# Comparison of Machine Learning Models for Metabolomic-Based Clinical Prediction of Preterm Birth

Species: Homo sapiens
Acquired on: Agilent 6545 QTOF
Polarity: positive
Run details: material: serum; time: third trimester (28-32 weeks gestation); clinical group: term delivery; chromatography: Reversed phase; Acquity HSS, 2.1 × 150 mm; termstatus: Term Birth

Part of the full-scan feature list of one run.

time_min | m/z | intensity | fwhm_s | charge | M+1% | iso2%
4.25 | 136.562 | 7.5e2 | 5 | - | - | -
4.26 | 361.152 | 2.2e3 | 5 | 1 | 15 | -
4.26 | 510.758 | 1.9e3 | 3 | 2 | 49 | -
4.26 | 635.351 | 1.5e3 | 6 | 1 | 42 | -
4.26 | 477.230 | 1.4e3 | 4 | - | - | -
4.26 | 950.517 | 5.6e2 | 14 | - | - | -
4.26 | 229.104 | 2.1e3 | 11 | 1 | 15 | -
4.27 | 253.141 | 1.9e3 | 3 | - | - | -
4.27 | 705.392 | 1.3e3 | 13 | - | - | -
4.27 | 215.023 | 5.7e2 | 7 | - | - | -
4.27 | 258.169 | 5.1e2 | 4 | - | - | -
4.28 | 203.138 | 3.4e3 | 3 | 1 | 10 | -
4.28 | 303.155 | 1.6e3 | 3 | 1 | 21 | 18
4.28 | 675.816 | 6.0e2 | 4 | 2 | 95 | -
4.28 | 632.300 | 5.6e2 | 3 | - | - | -
4.28 | 162.127 | 5.3e2 | 4 | - | - | -
4.28 | 169.086 | 2.1e3 | 6 | - | - | -
4.28 | 177.052 | 1.4e3 | 5 | - | - | -
4.28 | 208.095 | 1.1e3 | 4 | - | - | -
4.28 | 231.059 | 7.4e2 | 6 | - | - | -
4.28 | 179.155 | 6.4e2 | 3 | - | - | -
4.28 | 555.313 | 5.7e2 | 20 | - | - | -
4.28 | 269.099 | 5.6e2 | 11 | - | - | -
4.29 | 186.149 | 3.2e3 | 3 | - | - | -
4.29 | 670.377 | 1.3e3 | 15 | - | - | -
4.29 | 781.444 | 1.1e3 | 17 | - | - | -
4.29 | 109.064 | 6.1e2 | 5 | - | - | -
4.29 | 878.497 | 3.1e3 | 11 | 1 | 43 | -
4.29 | 273.130 | 1.8e3 | 4 | - | - | -
4.29 | 314.217 | 1.6e3 | 3 | - | - | -
4.29 | 205.084 | 8.4e2 | 3 | - | - | -
4.29 | 765.420 | 7.7e2 | 27 | 1 | 49 | -
4.29 | 297.190 | 5.9e2 | 3 | - | - | -
4.30 | 227.089 | 3.1e3 | 3 | 1 | 13 | -
4.30 | 668.362 | 5.7e2 | 18 | - | - | -
4.30 | 210.044 | 5.5e2 | 6 | - | - | -
4.31 | 256.190 | 3.5e3 | 4 | 1 | 13 | -
4.31 | 238.180 | 2.4e3 | 4 | 1 | 20 | -
4.31 | 737.419 | 1.7e3 | 18 | 1 | 40 | -
4.31 | 923.526 | 7.6e2 | 11 | - | - | -
4.31 | 876.493 | 5.2e2 | 30 | - | - | -
4.31 | 513.268 | 5.1e2 | 9 | - | - | -
4.31 | 194.115 | 1.7e3 | 4 | - | - | -
4.31 | 552.314 | 1.1e3 | 5 | - | - | -
4.31 | 135.080 | 8.9e2 | 3 | - | - | -
4.31 | 254.174 | 6.1e2 | 4 | - | - | -
4.31 | 430.747 | 5.1e2 | 10 | - | - | -
4.32 | 363.198 | 3.2e3 | 4 | 1 | 18 | -
4.32 | 432.279 | 2.0e3 | 3 | - | - | -
4.32 | 712.387 | 8.4e2 | 8 | 1 | 40 | -
4.32 | 456.248 | 1.1e3 | 5 | 1 | 26 | -
4.32 | 170.095 | 6.2e2 | 4 | - | - | -
4.33 | 224.126 | 9.4e2 | 6 | - | - | -
4.33 | 275.137 | 1.1e3 | 4 | - | - | -
4.34 | 196.050 | 2.3e3 | 3 | - | - | -
4.34 | 386.203 | 1.2e3 | 3 | - | - | -
4.34 | 125.071 | 9.6e2 | 3 | - | - | -
4.34 | 214.105 | 1.6e3 | 3 | - | - | -
4.34 | 165.102 | 1.2e3 | 4 | - | - | -
4.34 | 198.047 | 6.8e2 | 4 | - | - | -
4.35 | 733.330 | 8.5e2 | 3 | 2 | 64 | -
4.36 | 862.495 | 1.3e3 | 13 | - | - | -
4.36 | 263.149 | 1.2e3 | 3 | - | - | -
4.36 | 441.738 | 6.7e2 | 11 | 2 | 60 | -
4.36 | 400.219 | 1.1e3 | 13 | - | - | -
4.37 | 139.075 | 1.9e3 | 6 | - | - | -
4.37 | 247.141 | 1.2e3 | 3 | - | - | -
4.37 | 114.091 | 1.1e3 | 5 | - | - | -
4.37 | 620.340 | 6.6e2 | 16 | - | - | -
4.37 | 242.110 | 6.1e2 | 4 | - | - | -
4.37 | 583.309 | 5.6e2 | 8 | - | - | -
4.38 | 763.435 | 3.7e3 | 16 | 1 | 37 | -
4.38 | 248.125 | 1.4e3 | 3 | - | - | -
4.38 | 816.460 | 7.5e2 | 14 | 1 | 52 | -
4.38 | 246.022 | 6.1e2 | 3 | - | - | -
4.38 | 721.388 | 5.4e2 | 5 | - | - | -
4.39 | 166.122 | 3.8e3 | 3 | 1 | 10 | -
4.39 | 207.063 | 1.4e3 | 21 | - | - | -
4.39 | 419.756 | 8.9e2 | 11 | - | - | -
4.39 | 240.093 | 5.2e2 | 5 | - | - | -
4.39 | 293.084 | 3.7e3 | 3 | 1 | 12 | -
4.39 | 227.088 | 2.3e3 | 4 | - | - | -
4.39 | 451.214 | 8.9e2 | 3 | - | - | -
4.40 | 303.141 | 2.4e3 | 6 | - | - | -
4.40 | 173.108 | 2.0e3 | 4 | - | - | -
4.40 | 497.272 | 1.6e3 | 23 | - | - | -
4.40 | 506.277 | 9.5e2 | 13 | - | - | -
4.40 | 161.057 | 7.2e2 | 4 | - | - | -
4.40 | 456.260 | 5.7e2 | 2 | - | - | -
4.40 | 235.070 | 1.4e3 | 3 | - | - | -
4.40 | 150.091 | 8.4e2 | 3 | - | - | -
4.40 | 237.069 | 5.8e2 | 3 | - | - | -
4.41 | 477.306 | 2.8e3 | 8 | 1 | 23 | -
4.41 | 501.293 | 1.5e3 | 10 | - | - | -
4.41 | 330.227 | 5.3e2 | 7 | - | - | -
4.42 | 521.255 | 1.7e3 | 3 | 1 | 26 | -
4.42 | 377.177 | 7.8e2 | 4 | - | - | -
4.42 | 506.779 | 5.3e2 | 13 | - | - | -
4.42 | 252.066 | 1.2e3 | 3 | - | - | -
4.42 | 497.774 | 6.8e2 | 13 | 2 | 77 | -
4.42 | 230.084 | 6.6e2 | 3 | - | - | -
4.42 | 427.754 | 5.2e2 | 11 | 2 | 66 | -
4.43 | 231.090 | 8.7e2 | 3 | - | - | -
4.43 | 225.073 | 2.6e3 | 6 | - | - | -
4.43 | 183.101 | 2.2e3 | 4 | - | - | -
4.43 | 68.993 | 1.9e3 | 126 | - | - | -
4.43 | 238.111 | 1.1e3 | 5 | - | - | -
4.43 | 118.122 | 1.1e3 | 198 | - | - | -
4.43 | 169.120 | 8.1e2 | 3 | - | - | -
4.43 | 69.070 | 7.8e2 | 3 | - | - | -
4.43 | 109.101 | 7.4e2 | 6 | - | - | -
4.43 | 300.180 | 6.0e2 | 4 | - | - | -
4.43 | 666.381 | 5.4e2 | 21 | - | - | -
4.44 | 663.382 | 6.6e2 | 11 | - | - | -
4.44 | 281.135 | 5.0e2 | 20 | - | - | -
4.45 | 746.419 | 8.7e2 | 10 | 1 | 70 | -
4.45 | 394.167 | 7.0e2 | 4 | - | - | -
4.45 | 258.131 | 1.5e3 | 7 | - | - | -
4.46 | 193.084 | 2.6e3 | 5 | 1 | 13 | -
4.46 | 263.116 | 9.5e2 | 3 | 3 | 36 | -
4.46 | 347.159 | 8.5e2 | 4 | - | - | -
4.47 | 989.565 | 1.7e3 | 12 | 1 | 46 | -
4.47 | 257.099 | 1.6e3 | 6 | - | - | -
4.47 | 283.114 | 1.0e3 | 16 | - | - | -
4.47 | 475.290 | 9.7e2 | 13 | - | - | -
4.47 | 303.167 | 8.2e2 | 12 | - | - | -
4.47 | 253.153 | 5.4e2 | 4 | - | - | -
4.47 | 285.130 | 1.5e3 | 3 | - | - | -
4.47 | 476.304 | 1.4e3 | 3 | - | - | -
4.47 | 892.512 | 7.8e2 | 15 | - | - | -
4.47 | 823.455 | 5.0e2 | 18 | - | - | -
4.48 | 155.107 | 7.5e2 | 5 | - | - | -
4.48 | 251.088 | 7.4e2 | 7 | - | - | -
4.48 | 212.118 | 1.2e3 | 3 | - | - | -
4.48 | 254.174 | 8.3e2 | 4 | - | - | -
4.48 | 149.552 | 5.2e2 | 4 | - | - | -
4.49 | 407.224 | 1.7e3 | 4 | 1 | 20 | -
4.49 | 848.487 | 1.1e3 | 24 | - | - | -
4.49 | 126.091 | 6.7e2 | 4 | - | - | -
4.49 | 263.087 | 5.3e2 | 5 | - | - | -
4.49 | 874.502 | 2.1e3 | 17 | 1 | 53 | -
4.49 | 286.200 | 6.7e2 | 3 | - | - | -
4.50 | 174.128 | 3.3e3 | 7 | - | - | -
4.50 | 179.068 | 2.0e3 | 5 | - | - | -
4.50 | 341.216 | 1.1e3 | 3 | - | - | -
4.50 | 553.308 | 9.7e2 | 12 | - | - | -
4.50 | 511.287 | 9.0e2 | 19 | - | - | -
4.50 | 254.136 | 9.0e2 | 3 | - | - | -
4.50 | 240.180 | 5.1e2 | 3 | - | - | -
4.50 | 185.128 | 1.1e3 | 3 | - | - | -
4.50 | 583.824 | 5.0e2 | 12 | - | - | -
4.51 | 175.074 | 1.8e3 | 4 | - | - | -
4.51 | 344.194 | 8.8e2 | 5 | - | - | -
4.52 | 120.080 | 1.1e3 | 4 | - | - | -
4.52 | 258.242 | 8.0e2 | 3 | - | - | -
4.52 | 156.081 | 2.0e3 | 4 | - | - | -
4.53 | 561.811 | 1.3e3 | 9 | - | - | -
4.53 | 186.112 | 6.8e2 | 3 | - | - | -
4.53 | 616.342 | 5.5e2 | 24 | 2 | 62 | -
4.53 | 858.486 | 5.2e2 | 11 | - | - | -
4.54 | 552.806 | 1.5e3 | 12 | 1 | 30 | -
4.54 | 567.326 | 9.8e2 | 13 | - | - | -
4.54 | 541.815 | 6.9e2 | 10 | 2 | 64 | -
4.54 | 731.408 | 5.8e2 | 18 | 1 | 51 | -
4.54 | 608.340 | 1.8e3 | 20 | 1 | 38 | -
4.54 | 191.029 | 8.6e2 | 4 | - | - | -
4.54 | 530.824 | 8.3e2 | 11 | 2 | 66 | -
4.54 | 562.313 | 7.5e2 | 10 | - | - | -
4.54 | 153.091 | 6.9e2 | 13 | - | - | -
4.54 | 289.159 | 5.9e2 | 3 | - | - | -
4.54 | 857.486 | 5.8e2 | 10 | - | - | -
4.54 | 849.488 | 5.3e2 | 32 | - | - | -
4.55 | 192.099 | 2.4e3 | 3 | - | - | -
4.55 | 514.306 | 1.2e3 | 11 | - | - | -
4.55 | 617.345 | 9.8e2 | 13 | 2 | 72 | -
4.55 | 560.807 | 5.5e2 | 17 | 2 | 64 | -
4.55 | 565.282 | 2.1e3 | 3 | - | - | -
4.55 | 166.086 | 1.5e3 | 4 | - | - | -
4.55 | 559.813 | 5.3e2 | 17 | 2 | 96 | -
4.56 | 269.099 | 1.3e3 | 4 | - | - | -
4.56 | 111.080 | 9.4e2 | 9 | - | - | -
4.56 | 230.139 | 6.1e2 | 7 | - | - | -
4.56 | 639.358 | 5.5e2 | 16 | - | - | -
4.56 | 608.842 | 9.9e2 | 11 | 2 | 70 | -
4.57 | 210.110 | 3.0e3 | 3 | - | - | -
4.57 | 248.125 | 2.4e3 | 3 | 1 | 15 | -
4.57 | 294.691 | 1.1e3 | 4 | - | - | -
4.57 | 170.118 | 9.9e2 | 5 | - | - | -
4.57 | 129.090 | 7.9e2 | 11 | - | - | -
4.57 | 566.285 | 5.2e2 | 4 | - | - | -
4.58 | 386.204 | 2.8e3 | 4 | 1 | 20 | -
4.58 | 588.374 | 2.4e3 | 4 | 1 | 29 | -
4.58 | 253.140 | 1.8e3 | 5 | - | - | -
4.58 | 224.128 | 1.3e3 | 3 | - | - | -
4.58 | 986.572 | 8.9e2 | 18 | - | - | -
4.58 | 313.664 | 7.1e2 | 4 | - | - | -
4.58 | 213.073 | 5.9e2 | 4 | - | - | -
4.59 | 566.330 | 2.9e3 | 10 | - | - | -
4.59 | 358.209 | 1.6e3 | 4 | 1 | 21 | -
4.59 | 196.096 | 1.0e3 | 4 | - | - | -
4.59 | 217.143 | 8.3e2 | 4 | - | - | -
4.59 | 125.096 | 6.3e2 | 4 | - | - | -
4.59 | 476.267 | 5.8e2 | 8 | - | - | -
4.60 | 985.570 | 1.5e3 | 16 | - | - | -
4.60 | 283.164 | 6.2e2 | 6 | - | - | -
4.60 | 123.080 | 1.6e3 | 7 | - | - | -
4.60 | 212.071 | 7.0e2 | 3 | - | - | -
4.61 | 199.131 | 1.9e3 | 4 | - | - | -
4.61 | 347.166 | 1.6e3 | 7 | - | - | -
4.61 | 520.331 | 8.4e2 | 3 | - | - | -
4.61 | 586.358 | 6.7e2 | 13 | - | - | -
4.61 | 237.161 | 6.2e2 | 4 | - | - | -
4.61 | 209.078 | 3.1e3 | 5 | 1 | 10 | -
4.61 | 104.044 | 1.5e3 | 4 | - | - | -
4.61 | 481.276 | 7.1e2 | 4 | - | - | -
4.62 | 402.235 | 1.6e3 | 3 | 1 | 21 | -
4.62 | 460.734 | 9.4e2 | 4 | 2 | 54 | -
4.62 | 389.204 | 5.7e2 | 3 | - | - | -
4.63 | 150.089 | 3.6e3 | 4 | - | - | -
4.63 | 239.070 | 3.0e3 | 4 | 1 | 13 | -
4.63 | 174.092 | 2.3e3 | 3 | 2 | 24 | -
4.63 | 138.062 | 2.1e3 | 4 | - | - | -
4.63 | 118.051 | 7.4e2 | 4 | - | - | -
4.63 | 143.060 | 6.8e2 | 3 | - | - | -
4.63 | 114.091 | 5.8e2 | 4 | - | - | -
4.63 | 929.544 | 3.1e3 | 12 | - | - | -
4.63 | 58.065 | 2.4e3 | 4 | - | - | -
4.63 | 245.086 | 1.1e3 | 4 | - | - | -
4.63 | 586.859 | 5.3e2 | 13 | - | - | -
4.64 | 211.142 | 1.7e3 | 3 | - | - | -
4.64 | 337.212 | 5.1e2 | 4 | - | - | -
4.64 | 265.104 | 1.7e3 | 8 | - | - | -
4.64 | 97.065 | 1.2e3 | 7 | - | - | -
4.65 | 139.075 | 1.4e3 | 5 | - | - | -
4.65 | 451.250 | 8.9e2 | 4 | - | - | -
4.65 | 241.140 | 7.2e2 | 3 | - | - | -
4.65 | 289.071 | 5.7e2 | 4 | - | - | -
4.65 | 192.102 | 1.6e3 | 3 | 1 | 21 | -
4.65 | 469.277 | 8.2e2 | 6 | - | - | -
4.66 | 137.096 | 7.7e2 | 6 | - | - | -
4.66 | 672.879 | 9.5e2 | 15 | 2 | 73 | -
4.66 | 263.125 | 7.7e2 | 3 | - | - | -
4.66 | 135.080 | 6.7e2 | 6 | - | - | -
4.66 | 805.449 | 5.1e2 | 15 | - | - | -
4.67 | 930.547 | 1.4e3 | 12 | 1 | 36 | -
4.67 | 205.044 | 1.2e3 | 4 | - | - | -
4.67 | 234.122 | 1.0e3 | 4 | - | - | -
4.67 | 664.377 | 9.8e2 | 16 | 2 | 61 | -
4.67 | 385.242 | 8.3e2 | 3 | - | - | -
4.67 | 143.069 | 6.2e2 | 5 | - | - | -
4.68 | 183.063 | 3.1e3 | 3 | 1 | 11 | -
4.68 | 609.308 | 1.8e3 | 4 | 1 | 26 | -
4.68 | 307.100 | 1.0e3 | 3 | - | - | -
4.68 | 120.531 | 8.6e2 | 3 | - | - | -
4.68 | 641.892 | 5.8e2 | 12 | 2 | 88 | -
4.68 | 199.028 | 6.0e2 | 4 | - | - | -
4.69 | 233.114 | 2.1e3 | 3 | - | - | -
4.69 | 663.874 | 1.2e3 | 13 | - | - | -
4.69 | 350.225 | 9.3e2 | 12 | - | - | -
4.69 | 622.355 | 7.1e2 | 22 | 1 | 57 | -
4.69 | 211.058 | 6.2e2 | 3 | - | - | -
4.70 | 286.237 | 1.9e3 | 3 | - | - | -
4.70 | 625.374 | 1.5e3 | 13 | - | - | -
4.70 | 806.460 | 5.9e2 | 15 | 1 | 45 | -
4.70 | 261.156 | 1.3e3 | 3 | - | - | -
4.70 | 959.555 | 7.8e2 | 24 | - | - | -
4.70 | 531.801 | 6.7e2 | 13 | 2 | 64 | -
4.70 | 750.426 | 6.4e2 | 17 | 2 | 77 | -
4.70 | 189.050 | 6.3e2 | 4 | - | - | -
4.71 | 229.107 | 3.4e3 | 3 | 1 | 12 | -
4.71 | 169.086 | 1.9e3 | 4 | - | - | -
4.71 | 283.151 | 1.7e3 | 6 | 1 | 16 | -
4.71 | 163.549 | 1.5e3 | 3 | - | - | -
4.71 | 728.413 | 1.5e3 | 9 | 2 | 54 | -
4.71 | 217.143 | 1.4e3 | 3 | - | - | -
4.71 | 719.910 | 1.2e3 | 9 | 2 | 61 | -
4.71 | 289.102 | 9.9e2 | 3 | - | - | -
4.71 | 291.080 | 6.4e2 | 4 | - | - | -
4.71 | 283.008 | 5.3e2 | 3 | - | - | -
4.71 | 112.533 | 5.0e2 | 4 | - | - | -
4.71 | 143.117 | 1.3e3 | 3 | - | - | -
4.71 | 775.444 | 1.2e3 | 12 | - | - | -
4.71 | 250.143 | 7.0e2 | 4 | - | - | -
4.71 | 162.559 | 5.4e2 | 3 | - | - | -
4.72 | 386.204 | 3.4e3 | 3 | 1 | 20 | -
4.72 | 211.131 | 1.3e3 | 5 | - | - | -
4.72 | 283.114 | 1.1e3 | 7 | - | - | -
4.72 | 699.441 | 8.9e2 | 12 | 1 | 37 | -
4.72 | 564.356 | 6.9e2 | 3 | - | - | -
4.72 | 123.091 | 5.5e2 | 11 | - | - | -
4.73 | 727.410 | 7.7e2 | 10 | 2 | 62 | -
4.73 | 679.886 | 5.6e2 | 10 | - | - | -
4.73 | 471.736 | 5.2e2 | 3 | - | - | -
4.73 | 335.136 | 3.8e3 | 3 | 1 | 17 | -
4.73 | 238.180 | 1.3e3 | 3 | - | - | -
4.73 | 103.054 | 1.2e3 | 3 | - | - | -
4.73 | 784.448 | 1.1e3 | 10 | 2 | 47 | -
4.73 | 223.111 | 1.0e3 | 3 | - | - | -
4.74 | 452.737 | 3.3e3 | 5 | 2 | 52 | -
4.74 | 719.408 | 1.7e3 | 16 | - | - | -
4.74 | 587.336 | 7.7e2 | 12 | 1 | 43 | -
4.74 | 265.121 | 7.6e2 | 2 | - | - | -
4.74 | 783.444 | 5.5e2 | 12 | - | - | -
4.74 | 774.942 | 1.2e3 | 11 | 1 | 59 | -
4.74 | 642.870 | 7.0e2 | 13 | - | - | -
4.75 | 279.096 | 9.2e2 | 3 | - | - | -
4.75 | 845.488 | 5.2e2 | 21 | - | - | -
4.75 | 830.476 | 1.4e3 | 11 | - | - | -
4.75 | 216.100 | 7.2e2 | 3 | - | - | -
4.75 | 782.945 | 5.7e2 | 12 | - | - | -
4.75 | 587.837 | 5.0e2 | 12 | - | - | -
4.76 | 677.397 | 2.4e3 | 12 | 1 | 39 | -
4.76 | 168.138 | 1.6e3 | 3 | - | - | -
4.76 | 405.759 | 9.3e2 | 8 | - | - | -
4.76 | 805.960 | 6.1e2 | 9 | 1 | 52 | -
4.76 | 323.094 | 8.8e2 | 3 | - | - | -
4.76 | 838.479 | 6.2e2 | 15 | - | - | -
4.76 | 525.739 | 5.9e2 | 3 | - | - | -
4.77 | 253.140 | 3.3e3 | 7 | 1 | 12 | -
4.77 | 783.947 | 1.2e3 | 11 | - | - | -
4.77 | 830.978 | 1.0e3 | 11 | 2 | 78 | -
4.77 | 592.345 | 9.6e2 | 12 | 1 | 48 | -
4.77 | 416.750 | 5.4e2 | 11 | - | - | -
4.77 | 329.156 | 8.5e2 | 6 | - | - | -
4.77 | 231.099 | 7.6e2 | 6 | - | - | -
4.77 | 427.741 | 5.9e2 | 10 | - | - | -
4.78 | 218.115 | 1.0e3 | 4 | - | - | -
4.78 | 495.276 | 5.4e2 | 4 | - | - | -
4.79 | 653.334 | 1.3e3 | 3 | 1 | 29 | -
4.79 | 338.161 | 1.2e3 | 3 | 2 | 33 | -
4.79 | 895.015 | 1.1e3 | 11 | - | - | -
4.79 | 126.593 | 8.4e2 | 3 | - | - | -
4.79 | 414.235 | 8.3e2 | 22 | - | - | -
4.79 | 861.493 | 7.3e2 | 12 | - | - | -
4.79 | 726.415 | 6.9e2 | 13 | 2 | 75 | -
4.79 | 261.070 | 6.1e2 | 4 | - | - | -
4.79 | 289.160 | 5.9e2 | 15 | - | - | -
4.79 | 406.260 | 5.8e2 | 11 | - | - | -
4.79 | 251.175 | 3.7e3 | 3 | 1 | 15 | -
4.79 | 209.114 | 3.4e3 | 4 | 1 | 9 | -
4.79 | 839.481 | 1.2e3 | 11 | 2 | 81 | -
4.79 | 121.088 | 1.2e3 | 3 | - | - | -
4.79 | 764.446 | 5.2e2 | 10 | - | - | -
4.80 | 643.370 | 7.1e2 | 10 | - | - | -
4.80 | 179.068 | 2.3e3 | 17 | - | - | -
4.80 | 391.192 | 1.1e3 | 7 | - | - | -
4.80 | 698.404 | 7.3e2 | 13 | - | - | -
4.80 | 887.013 | 7.0e2 | 11 | - | - | -
4.80 | 791.997 | 6.9e2 | 5 | - | - | -
4.80 | 792.199 | 5.6e2 | 5 | - | - | -
4.81 | 685.102 | 8.8e2 | 3 | 2 | 44 | -
4.81 | 685.355 | 7.6e2 | 4 | - | - | -
4.81 | 112.533 | 6.9e2 | 3 | - | - | -
4.81 | 791.797 | 6.3e2 | 6 | - | - | -
4.81 | 684.853 | 5.6e2 | 4 | - | - | -
4.81 | 161.057 | 2.5e3 | 3 | - | - | -
4.81 | 211.143 | 1.5e3 | 3 | - | - | -
4.81 | 219.099 | 7.5e2 | 8 | - | - | -
4.81 | 864.407 | 6.7e2 | 3 | 1 | 48 | -
4.81 | 733.423 | 5.6e2 | 26 | - | - | -
4.81 | 972.561 | 5.3e2 | 16 | 2 | 81 | -
4.82 | 122.058 | 1.2e3 | 4 | - | - | -
4.82 | 895.516 | 1.0e3 | 12 | - | - | -
4.82 | 942.547 | 8.2e2 | 14 | - | - | -
4.82 | 676.669 | 7.4e2 | 4 | 3 | 131 | -
4.82 | 896.018 | 5.3e2 | 13 | - | - | -
4.82 | 249.109 | 2.6e3 | 5 | 1 | 18 | -
4.82 | 165.089 | 1.9e3 | 4 | - | - | -
4.82 | 197.078 | 1.7e3 | 4 | - | - | -
4.82 | 886.010 | 9.9e2 | 10 | 2 | 119 | -
4.82 | 950.549 | 9.3e2 | 13 | - | - | -
4.82 | 260.139 | 7.1e2 | 3 | - | - | -
4.82 | 837.483 | 5.9e2 | 15 | - | - | -
4.82 | 527.818 | 5.5e2 | 16 | - | - | -
4.82 | 219.060 | 5.4e2 | 3 | - | - | -
4.83 | 181.084 | 3.0e3 | 7 | - | - | -
4.83 | 272.185 | 2.2e3 | 3 | 1 | 17 | -
4.83 | 215.126 | 1.0e3 | 6 | - | - | -
4.83 | 580.345 | 9.0e2 | 5 | 1 | 46 | -
4.83 | 753.938 | 6.5e2 | 12 | 1 | 46 | -
4.84 | 613.339 | 3.1e3 | 3 | 1 | 25 | -
4.84 | 318.165 | 1.9e3 | 3 | 2 | 34 | -
4.84 | 525.302 | 8.1e2 | 17 | - | - | -
4.84 | 782.449 | 5.9e2 | 42 | - | - | -
4.84 | 608.382 | 5.2e2 | 3 | - | - | -
4.84 | 949.548 | 5.1e2 | 20 | - | - | -
4.84 | 123.081 | 1.7e3 | 5 | - | - | -
4.84 | 191.068 | 1.7e3 | 5 | - | - | -
4.84 | 941.544 | 1.0e3 | 14 | - | - | -
4.84 | 233.114 | 9.2e2 | 7 | - | - | -
4.84 | 95.085 | 8.4e2 | 5 | - | - | -
4.84 | 203.067 | 6.6e2 | 5 | - | - | -
4.84 | 180.045 | 6.1e2 | 4 | - | - | -
4.84 | 127.539 | 5.6e2 | 3 | - | - | -
4.84 | 698.905 | 5.6e2 | 11 | 2 | 67 | -
4.84 | 902.524 | 5.5e2 | 13 | - | - | -
4.85 | 945.565 | 1.4e3 | 16 | 1 | 34 | -
4.85 | 483.275 | 1.1e3 | 13 | 2 | 55 | -
4.85 | 273.130 | 1.1e3 | 4 | - | - | -
4.85 | 224.126 | 9.1e2 | 3 | - | - | -
